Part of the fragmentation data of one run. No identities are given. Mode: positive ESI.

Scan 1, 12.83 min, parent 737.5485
295.8949 5
319.2281 10
329.1747 64
330.1705 12
331.1887 9
734.5703 9
735.5311 7
735.5599 8
737.5490 100

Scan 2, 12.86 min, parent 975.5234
553.2219 93
554.2258 37
555.2246 6
575.2036 15
576.2030 6
597.2122 10
598.2035 5
619.1934 4
620.1962 3
628.2266 4
629.2381 70
630.2379 30
631.2448 6
633.2125 6
651.2209 5
652.2208 4
907.5343 100
908.5381 66
909.5421 17
910.5345 5
929.5180 16
930.5206 18
931.5311 4
947.5259 5

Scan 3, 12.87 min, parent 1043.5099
553.2233 69
554.2226 24
555.2245 4
597.2153 13
598.2148 4
628.2285 6
629.2390 53
630.2424 29
631.2513 6
907.5359 100
908.5363 45
909.5458 12

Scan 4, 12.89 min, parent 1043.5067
553.2230 94
554.2227 27
555.2272 5
597.2123 9
598.2129 5
628.2368 6
629.2385 64
630.2386 20
907.5355 100
908.5386 75
909.5441 19
910.5681 6
951.5012 5

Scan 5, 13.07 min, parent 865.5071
226.9509 7
583.2567 12
584.2603 4
607.2507 12
609.2752 5
641.5175 8
642.5088 4
861.4786 7
862.4866 14
862.6751 16
863.4917 100
863.6730 9
865.5083 83

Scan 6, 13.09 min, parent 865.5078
226.9524 2
270.9840 2
583.2534 13
584.2514 3
607.2545 6
608.2613 3
609.2661 7
610.2693 2
641.5120 10
642.5045 2
796.5488 2
800.5179 2
861.4832 8
862.4810 16
862.6761 4
863.4918 86
863.6729 3
865.5067 100

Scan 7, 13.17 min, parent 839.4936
90.9764 2
158.9645 14
200.9510 2
226.9515 100
227.9557 2
294.9380 12
353.2666 3
362.9266 40
430.9128 36
431.9153 2
498.9009 5
566.8882 2
575.5019 4
576.5073 3
579.2858 2
583.2542 4
613.4835 3
615.5020 4
616.4963 3
617.5114 10
618.5133 3
634.8713 2
837.4973 3
839.4948 23

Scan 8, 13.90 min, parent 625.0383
331.9516 1
351.9604 1
393.9710 3
413.9765 2
415.9717 2
455.9875 2
475.9922 3
477.9897 4
540.0058 11
541.0078 1
558.0172 4
622.0289 100
623.0324 18

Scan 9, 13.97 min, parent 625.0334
331.9527 1
351.9598 1
393.9706 3
413.9770 2
415.9711 2
455.9885 3
475.9919 4
477.9893 5
540.0063 13
541.0071 1
558.0150 5
622.0287 100
623.0321 19

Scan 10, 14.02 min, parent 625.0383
331.9525 1
351.9602 1
393.9700 3
413.9758 2
415.9726 2
455.9870 2
475.9928 3
477.9905 5
540.0053 12
541.0078 2
558.0171 4
622.0289 100
623.0317 19

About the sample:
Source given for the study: food metagenome
Acquired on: maXis
Material: White tea
Extract: ethanol
Method: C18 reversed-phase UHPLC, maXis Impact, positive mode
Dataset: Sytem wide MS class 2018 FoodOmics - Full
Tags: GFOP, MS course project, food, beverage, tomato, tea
